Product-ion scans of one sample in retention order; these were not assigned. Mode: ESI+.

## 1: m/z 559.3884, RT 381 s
	270.186; 52
	271.188; 12
	272.200; 100
	273.204; 22
	274.206; 5
	286.182; 5
	288.195; 95
	289.198; 11
	292.166; 77
	293.170; 5
	294.181; 18

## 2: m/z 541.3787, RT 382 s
	270.184; 100
	271.188; 20
	272.200; 62
	273.203; 11

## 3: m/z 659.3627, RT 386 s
	85.029; 2
	168.013; 2
	169.040; 1
	197.046; 2
	197.116; 4
	242.002; 1
	281.137; 10
	282.140; 2
	290.012; 2
	315.104; 23
	316.109; 3
	357.190; 2
	367.247; 31
	368.252; 5
	389.371; 1
	475.212; 3
	489.230; 11
	490.244; 2
	503.259; 2
	513.303; 15
	514.301; 5
	515.309; 1
	659.362; 100

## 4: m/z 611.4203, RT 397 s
	298.215; 100
	299.218; 24
	313.234; 8
	314.211; 93
	315.214; 29

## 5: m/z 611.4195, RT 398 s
	298.215; 100
	299.218; 19
	313.235; 10
	314.210; 86
	315.214; 20

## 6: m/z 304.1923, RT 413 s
	83.049; 5
	93.068; 5
	111.021; 5
	121.013; 4
	138.138; 4
	146.061; 7
	147.070; 8
	152.086; 6
	158.071; 5
	160.992; 7
	175.062; 100
	176.067; 9
	184.074; 13
	188.069; 22
	195.072; 4
	200.052; 5
	202.085; 20
	206.036; 10
	213.081; 5
	219.044; 8
	220.055; 5
	221.040; 8
	225.048; 4
	230.110; 6
	285.167; 5
	286.178; 15
	302.209; 11
	304.190; 72

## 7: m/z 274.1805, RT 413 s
	79.056; 4
	144.045; 5
	146.060; 9
	147.069; 5
	159.067; 8
	160.070; 5
	174.056; 5
	175.062; 84
	176.068; 6
	187.060; 4
	188.072; 15
	189.076; 7
	199.063; 5
	200.072; 3
	202.084; 8
	203.090; 4
	214.085; 5
	258.146; 3
	274.180; 100

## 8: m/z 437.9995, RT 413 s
	94.065; 5
	146.059; 5
	154.950; 6
	155.081; 8
	169.010; 5
	187.982; 6
	201.966; 5
	211.146; 7
	228.170; 12
	229.177; 5
	248.937; 12
	264.929; 8
	274.993; 12
	275.961; 6
	276.000; 8
	276.931; 16
	287.018; 8
	289.008; 100
	289.109; 7
	290.008; 22
	299.999; 13
	307.020; 15
	320.998; 8
	331.993; 6
	333.990; 45
	334.997; 7
	348.148; 6
	379.187; 7

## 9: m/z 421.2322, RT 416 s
	104.008; 3
	120.965; 4
	141.087; 7
	143.000; 4
	145.101; 3
	146.981; 45
	149.026; 3
	203.045; 18
	210.080; 10
	221.055; 32
	222.060; 4
	230.123; 3
	240.232; 4
	247.070; 3
	289.008; 16
	290.012; 6
	291.009; 6
	302.173; 3
	307.027; 3
	321.143; 61
	322.145; 12
	333.994; 4
	421.234; 100

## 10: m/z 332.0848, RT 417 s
	104.024; 6
	106.066; 7
	111.084; 5
	120.083; 5
	122.084; 5
	130.061; 8
	135.116; 5
	137.004; 7
	143.124; 8
	146.061; 8
	153.123; 6
	155.058; 11
	158.065; 7
	160.071; 8
	167.061; 5
	170.075; 5
	174.041; 5
	174.057; 5
	175.063; 27
	188.073; 9
	196.087; 100
	197.090; 15
	202.084; 7
	213.046; 55
	214.051; 9
	238.042; 14
	245.225; 5
	332.086; 37

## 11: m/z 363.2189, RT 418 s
	73.029; 22
	77.008; 6
	85.102; 9
	105.001; 100
	106.003; 9
	106.996; 7
	117.039; 5
	135.085; 5
	159.011; 8
	177.022; 33
	195.030; 11
	361.336; 7

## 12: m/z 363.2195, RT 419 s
	73.029; 16
	85.101; 8
	105.000; 100
	177.022; 14

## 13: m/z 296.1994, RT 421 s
	81.073; 1
	144.063; 2
	145.051; 2
	155.085; 2
	156.081; 1
	159.067; 16
	160.075; 1
	172.074; 6
	173.076; 2
	183.067; 10
	184.074; 15
	185.083; 5
	186.088; 2
	196.076; 6
	197.082; 4
	198.090; 3
	199.096; 2
	210.090; 31
	211.097; 17
	212.104; 5
	225.113; 5
	296.200; 100

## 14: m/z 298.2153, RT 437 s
	159.068; 26
	160.073; 2
	168.081; 3
	172.075; 16
	173.081; 4
	184.074; 24
	185.082; 26
	186.089; 8
	187.091; 1
	198.091; 3
	199.098; 1
	298.216; 100

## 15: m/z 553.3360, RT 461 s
	169.047; 6
	187.055; 5
	211.130; 30
	212.135; 2
	296.198; 1
	357.189; 20
	358.191; 4
	407.277; 28
	408.281; 6
	553.334; 100

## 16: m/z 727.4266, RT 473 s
	239.161; 3
	315.106; 19
	316.109; 3
	333.113; 2
	385.220; 3
	435.310; 33
	436.317; 5
	531.276; 10
	532.287; 2
	581.364; 10
	582.378; 4
	583.372; 1
	589.523; 2
	727.424; 100

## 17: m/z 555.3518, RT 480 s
	169.046; 6
	187.059; 3
	188.068; 2
	211.131; 11
	239.163; 5
	242.156; 1
	260.165; 2
	270.183; 2
	313.097; 3
	314.100; 1
	357.188; 14
	358.191; 4
	385.219; 6
	386.235; 2
	409.294; 21
	410.295; 8
	411.209; 2
	411.304; 1
	413.223; 2
	414.255; 1
	452.237; 1
	467.277; 2
	535.331; 3
	537.348; 3
	538.346; 2
	539.348; 1
	553.341; 7
	555.351; 100

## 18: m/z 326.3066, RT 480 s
	83.086; 46
	98.986; 61
	107.089; 29
	119.092; 36
	123.059; 26
	127.011; 26
	128.054; 30
	128.984; 37
	144.045; 27
	146.027; 56
	153.099; 47
	163.151; 31
	167.149; 32
	172.044; 50
	173.082; 54
	176.022; 27
	185.085; 26
	186.223; 100
	190.034; 87
	208.253; 37
	209.079; 46
	213.043; 41
	213.112; 31
	217.111; 27
	227.098; 63
	257.119; 27
	308.300; 29
	309.271; 40

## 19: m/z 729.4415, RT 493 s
	239.159; 3
	315.105; 20
	316.106; 2
	333.115; 1
	385.221; 2
	437.323; 21
	438.325; 6
	503.249; 2
	531.280; 8
	532.280; 2
	559.315; 2
	583.382; 10
	584.385; 3
	589.518; 1
	591.538; 1
	592.533; 1
	729.439; 100

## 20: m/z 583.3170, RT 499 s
	128.152; 1
	137.060; 1
	205.078; 1
	207.063; 1
	207.095; 1
	213.117; 1
	229.142; 1
	260.162; 1
	270.187; 1
	277.194; 1
	296.204; 1
	297.144; 1
	322.178; 2
	328.167; 1
	345.158; 4
	354.280; 2
	357.191; 2
	411.207; 1
	423.250; 1
	435.307; 2
	439.237; 1
	442.037; 1
	511.306; 1
	527.898; 1
	561.929; 1
	566.386; 1
	581.370; 10
	583.316; 100

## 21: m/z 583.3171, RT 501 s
	60.046; 1
	107.087; 1
	179.107; 2
	189.114; 2
	190.119; 1
	199.087; 1
	210.079; 1
	211.130; 1
	242.114; 1
	250.929; 1
	270.183; 2
	270.213; 1
	284.161; 1
	286.180; 1
	294.181; 1
	322.184; 2
	323.186; 1
	329.161; 1
	345.160; 13
	354.288; 2
	469.279; 2
	511.296; 1
	523.902; 1
	526.899; 2
	528.902; 1
	581.308; 1
	581.367; 10
	583.317; 100

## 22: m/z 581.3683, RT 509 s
	104.069; 5
	104.994; 5
	125.019; 9
	168.007; 6
	168.043; 8
	169.047; 5
	210.080; 7
	211.135; 5
	239.158; 25
	270.196; 6
	289.192; 5
	296.200; 8
	297.203; 10
	300.156; 5
	327.227; 5
	369.119; 5
	385.223; 16
	386.226; 22
	435.307; 29
	457.271; 8
	459.178; 6
	463.243; 6
	525.899; 15
	526.895; 7
	543.909; 7
	563.369; 7
	565.347; 6
	581.367; 100

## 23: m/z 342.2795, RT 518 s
	89.061; 2
	95.085; 3
	105.071; 2
	111.079; 2
	137.004; 2
	148.073; 2
	159.068; 4
	171.119; 2
	172.076; 6
	175.063; 4
	177.162; 2
	186.090; 4
	186.225; 2
	196.099; 2
	197.077; 2
	210.079; 3
	215.125; 2
	240.231; 4
	266.053; 2
	282.280; 6
	340.363; 2
	340.397; 4
	342.278; 100

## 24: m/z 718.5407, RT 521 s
	95.087; 4
	265.255; 8
	308.296; 4
	313.273; 6
	575.509; 8
	577.520; 100
	578.522; 41
	579.527; 13

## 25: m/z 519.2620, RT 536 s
	156.110; 4
	157.086; 3
	192.147; 3
	193.078; 4
	195.096; 3
	196.104; 4
	201.067; 3
	205.995; 3
	209.175; 3
	210.079; 4
	212.090; 4
	218.091; 4
	219.179; 6
	232.064; 4
	249.079; 4
	260.164; 23
	271.116; 3
	276.163; 3
	381.300; 3
	416.977; 4
	418.348; 4
	517.377; 3
	519.262; 100

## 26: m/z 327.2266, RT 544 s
	97.099; 51
	98.984; 83
	121.015; 36
	121.100; 31
	137.010; 27
	144.090; 25
	147.078; 28
	154.130; 31
	175.017; 54
	184.065; 30
	188.068; 38
	205.137; 27
	210.077; 34
	245.958; 30
	303.175; 30
	327.227; 100

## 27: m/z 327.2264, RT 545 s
	96.084; 19
	98.986; 64
	100.072; 15
	123.118; 31
	160.075; 16
	165.156; 18
	170.109; 16
	175.018; 16
	178.049; 16
	182.046; 16
	184.206; 19
	186.221; 100
	191.036; 21
	192.031; 14
	203.095; 13
	210.082; 14
	213.082; 15
	214.082; 20
	239.106; 16
	268.269; 13
	285.010; 14
	311.193; 14
	327.224; 54

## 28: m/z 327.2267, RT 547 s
	80.947; 22
	91.053; 29
	98.986; 54
	99.043; 25
	104.989; 23
	105.069; 38
	149.096; 25
	155.085; 29
	156.067; 22
	172.044; 32
	174.992; 27
	184.890; 53
	186.222; 66
	187.227; 24
	198.093; 27
	210.082; 73
	223.977; 24
	285.296; 40
	312.278; 23
	325.325; 28
	327.228; 100

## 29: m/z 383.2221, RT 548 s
	123.043; 13
	133.067; 9
	144.090; 8
	157.084; 10
	159.068; 31
	160.089; 8
	172.075; 58
	173.083; 22
	175.096; 8
	181.081; 8
	183.063; 9
	186.092; 15
	197.159; 10
	210.082; 8
	223.090; 8
	233.188; 11
	242.154; 14
	284.204; 13
	323.170; 12
	327.223; 11
	353.269; 8
	359.164; 11
	383.223; 100

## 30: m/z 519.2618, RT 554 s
	109.067; 3
	130.102; 3
	147.063; 3
	157.082; 3
	157.097; 3
	162.049; 3
	197.126; 3
	212.093; 5
	215.125; 3
	232.056; 5
	238.150; 4
	260.161; 11
	266.007; 3
	270.284; 3
	295.156; 3
	316.159; 3
	323.159; 3
	325.129; 2
	359.925; 3
	363.172; 4
	382.305; 3
	392.350; 2
	417.224; 3
	419.237; 3
	517.313; 4
	519.263; 100

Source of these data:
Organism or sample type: Pseudomonas aeruginosa
Acquired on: impact
Run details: medium: LB; time: 72 h; setting: static 24-well plate, 37 C; strain: PAO1
Dataset: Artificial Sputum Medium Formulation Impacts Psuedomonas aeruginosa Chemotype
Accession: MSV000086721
